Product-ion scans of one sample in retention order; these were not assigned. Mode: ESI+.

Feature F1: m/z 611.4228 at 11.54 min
173.153:28 255.230:74 256.233:24 281.248:15 283.262:55 309.276:27 371.239:13 529.405:13 609.563:15 611.423:999

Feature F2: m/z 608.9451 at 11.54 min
115.109:322 173.152:467 231.194:203 255.229:999 281.247:170 283.262:567 284.264:167 309.281:323 310.289:163 429.286:171

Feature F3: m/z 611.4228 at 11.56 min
117.088:9 173.154:34 185.130:6 231.195:6 255.155:7 255.231:22 256.237:8 283.262:20 309.278:13 310.280:8 371.244:8 429.277:7 608.562:7 611.424:999

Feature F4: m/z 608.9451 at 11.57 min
115.112:371 117.087:256 173.152:999 174.153:306 231.195:330 255.231:578 256.229:150 281.249:179 283.260:456 309.278:732 369.261:234 371.238:190 427.303:163 447.296:155

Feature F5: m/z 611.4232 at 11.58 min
115.111:11 173.151:25 174.158:5 185.132:6 231.193:6 255.231:22 256.237:8 281.244:7 283.261:22 309.280:11 310.284:6 429.281:5 485.354:6 611.423:999

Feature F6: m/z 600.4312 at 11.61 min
115.111:336 117.091:334 173.152:999 231.194:219 233.170:138 255.157:174 369.257:220 371.235:219 387.270:138 427.300:175 429.280:245 445.308:145 485.339:132 487.325:157

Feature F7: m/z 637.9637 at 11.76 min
117.092:417 173.150:999 255.228:403 281.247:460 283.260:969 284.262:440 309.277:379 310.285:460 311.288:369 515.389:664 516.393:481 634.942:372 635.420:417 635.582:427

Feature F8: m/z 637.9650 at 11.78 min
115.110:338 117.093:376 173.154:999 231.193:623 281.245:565 283.258:663 307.259:493 311.215:405 369.263:307 487.326:335

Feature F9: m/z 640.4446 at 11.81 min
115.111:11 117.090:8 173.154:33 231.191:8 311.221:5 339.331:5 369.261:6 371.247:6 486.354:5 487.315:6 640.445:999

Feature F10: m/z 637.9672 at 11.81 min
115.111:181 117.091:244 173.152:999 174.157:132 185.133:140 231.195:205 283.261:213 309.274:138 369.265:137 371.232:147 389.250:145 429.282:167 487.324:129 601.426:139

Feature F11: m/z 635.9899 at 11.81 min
115.112:343 173.153:999 214.156:145 231.195:271 281.250:178 283.262:458 289.239:130 307.263:274 309.279:185 311.220:160 369.260:165 371.237:130 429.285:162 563.366:129

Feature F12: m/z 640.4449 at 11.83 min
115.112:12 117.088:5 173.153:26 185.134:5 369.261:6 371.240:5 640.445:999

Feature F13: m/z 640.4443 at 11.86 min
115.110:5 173.152:21 185.133:6 231.195:8 371.235:5 621.418:5 640.444:999

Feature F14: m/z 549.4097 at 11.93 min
298.346:125 325.162:146 427.336:89 549.410:999

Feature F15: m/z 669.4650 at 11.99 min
283.260:82 309.283:59 371.239:51 667.544:285 669.466:999

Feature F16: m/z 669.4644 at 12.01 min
115.114:33 117.091:20 173.155:37 283.263:53 309.278:93 310.280:46 666.605:39 667.545:71 669.466:999

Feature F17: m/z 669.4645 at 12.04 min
115.110:13 173.153:41 185.134:8 231.196:10 283.262:40 284.261:12 309.276:41 310.281:11 311.223:10 311.289:13 387.271:8 666.598:20 667.549:14 669.464:999

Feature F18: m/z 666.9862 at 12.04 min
115.111:265 173.152:685 185.134:155 214.155:151 231.191:205 232.199:133 281.247:145 283.262:999 284.265:203 309.277:959 310.280:180 311.292:241 369.263:162 427.301:131

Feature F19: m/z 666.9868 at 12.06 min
115.111:277 117.091:178 173.153:987 185.133:268 214.148:170 231.194:325 283.262:999 284.266:140 289.237:145 309.279:757 310.280:267 371.238:138 429.280:192 485.353:166

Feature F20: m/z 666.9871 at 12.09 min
115.111:339 117.091:275 173.152:999 174.156:131 185.132:133 214.151:159 231.193:184 283.261:428 284.266:195 309.276:599 369.257:190 371.241:194 429.281:144 487.328:161

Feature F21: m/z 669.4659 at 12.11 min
115.111:7 117.090:6 173.152:21 231.193:6 283.261:17 284.265:5 309.277:14 666.599:8 669.466:999

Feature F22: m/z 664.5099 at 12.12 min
115.112:313 117.090:166 173.152:999 174.158:138 185.133:186 214.154:129 231.194:315 283.260:525 309.278:472 310.280:138 371.237:178 429.279:153 661.462:198 662.470:237

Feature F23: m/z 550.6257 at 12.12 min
283.262:57 550.628:999

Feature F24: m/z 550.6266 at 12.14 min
549.414:37 550.427:38 550.628:999

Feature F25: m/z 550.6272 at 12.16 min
283.262:94 298.348:42 550.627:999

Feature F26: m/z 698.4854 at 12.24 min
173.153:52 698.486:999

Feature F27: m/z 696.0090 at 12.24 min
115.111:287 173.153:464 231.193:246 309.277:524 693.567:999

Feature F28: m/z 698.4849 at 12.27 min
115.111:18 173.151:55 185.129:23 231.197:18 695.574:25 698.485:999

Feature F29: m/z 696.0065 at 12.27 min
115.111:394 173.151:800 231.195:213 232.197:178 309.273:372 313.203:204 369.261:178 429.275:196 693.565:999

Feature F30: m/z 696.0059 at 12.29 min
115.110:277 116.114:142 117.093:141 173.153:957 174.155:196 175.131:236 185.130:223 231.194:313 289.235:130 309.276:337 310.282:132 371.238:221 429.274:208 693.565:999

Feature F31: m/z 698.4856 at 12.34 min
115.110:10 173.152:25 174.158:7 185.134:5 231.196:10 429.281:6 698.486:999

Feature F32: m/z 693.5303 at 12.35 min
115.111:304 117.090:136 173.152:999 174.155:122 175.132:82 185.134:100 214.155:91 231.195:209 233.174:89 309.277:126 369.260:98 387.268:120 429.278:79 487.323:73

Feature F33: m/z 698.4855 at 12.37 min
115.110:11 173.153:24 174.155:5 214.154:5 231.195:11 429.284:6 698.487:999

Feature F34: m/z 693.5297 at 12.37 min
115.112:271 117.089:126 173.152:999 174.155:106 185.133:106 214.153:179 231.194:124 233.171:122 289.235:100 309.276:243 369.257:97 371.235:85 429.277:99 445.317:106

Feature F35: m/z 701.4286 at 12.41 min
698.486:968 698.988:999 699.488:586

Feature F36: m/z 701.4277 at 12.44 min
698.484:999 698.986:930 699.488:622

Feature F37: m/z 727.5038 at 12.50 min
173.155:63 725.592:172 727.507:999

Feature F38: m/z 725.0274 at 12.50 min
115.111:511 173.153:999

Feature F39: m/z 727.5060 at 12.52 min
115.112:23 173.152:61 214.153:41 231.192:31 725.592:47 727.507:999

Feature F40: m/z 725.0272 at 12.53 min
115.111:205 117.090:152 173.153:999 174.156:185 214.151:244 231.193:201

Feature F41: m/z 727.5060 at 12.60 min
115.111:13 173.152:48 174.156:5 185.133:12 214.152:5 231.195:9 311.216:8 371.240:7 725.591:11 727.506:999

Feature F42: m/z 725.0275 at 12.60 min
115.111:229 117.091:114 173.152:999 175.129:106 185.131:261 214.153:194 231.194:251 289.236:98 369.258:103 371.237:106 427.299:82 429.280:122 487.324:100 601.431:115

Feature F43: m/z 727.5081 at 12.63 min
115.111:12 173.152:35 185.132:8 214.155:7 231.195:11 371.241:7 429.282:6 725.586:8 727.508:999

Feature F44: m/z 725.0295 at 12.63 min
115.112:442 117.089:169 173.153:999 174.155:192 175.134:93 185.134:242 214.154:167 231.194:291 243.174:86 289.239:93 369.260:194 371.240:203 429.280:122 679.458:93

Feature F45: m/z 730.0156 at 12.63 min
727.507:952 728.009:999 728.510:574

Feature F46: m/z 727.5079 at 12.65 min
115.110:8 117.091:5 173.152:43 174.156:6 185.133:9 214.153:8 231.194:9 243.175:7 371.240:6 429.282:7 725.592:14 727.508:999

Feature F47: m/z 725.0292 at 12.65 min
115.111:321 117.091:165 173.152:999 174.156:119 175.133:89 185.133:162 214.156:110 231.194:260 233.172:99 347.281:79 371.240:146 429.279:77 487.323:76 543.388:93

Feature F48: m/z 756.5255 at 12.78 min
173.153:61 185.140:58 756.523:999

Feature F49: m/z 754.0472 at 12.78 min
115.113:314 185.132:242 233.174:221 751.612:999

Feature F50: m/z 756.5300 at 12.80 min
173.154:73 185.135:31 214.160:41 756.529:999

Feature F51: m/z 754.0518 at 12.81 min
115.110:329 117.091:178 173.154:910 185.134:184 214.155:282 231.198:290 369.258:258 751.609:999

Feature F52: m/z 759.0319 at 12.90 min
756.526:812 757.029:999 757.530:508

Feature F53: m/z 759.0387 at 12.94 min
756.529:999 757.031:819 757.530:543

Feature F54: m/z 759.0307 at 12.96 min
756.528:999 757.030:890 757.530:532

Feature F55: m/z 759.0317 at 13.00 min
756.526:999 757.028:927 757.530:521

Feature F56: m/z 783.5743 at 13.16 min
115.112:570 173.153:999 174.155:239 214.154:506 233.177:270

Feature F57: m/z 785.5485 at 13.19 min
115.112:28 116.114:18 117.091:19 173.152:80 174.155:15 185.133:25 214.155:21 231.193:24 369.261:12 371.238:19 487.327:16 783.632:16 784.039:14 785.547:999

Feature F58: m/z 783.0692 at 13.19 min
115.109:335 117.090:129 173.152:999 185.133:376 214.152:352 231.193:267 243.176:299 371.242:197 427.299:133 429.282:250 561.379:125

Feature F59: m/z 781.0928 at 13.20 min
115.111:316 173.153:999 174.156:82 185.132:308 214.152:237 231.195:192 233.172:79 243.173:83 272.191:133 371.242:147 429.283:87 487.327:88

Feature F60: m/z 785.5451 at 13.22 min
115.111:27 117.089:13 173.152:88 174.154:14 185.130:16 214.153:21 231.193:22 311.217:12 369.255:17 371.241:11 427.303:12 429.277:21 777.540:16 785.546:999

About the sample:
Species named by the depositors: Homo sapiens
Instrument: maXis
Material: child mattress dust
Health: no asthma
Study: Mattress Dust
Repository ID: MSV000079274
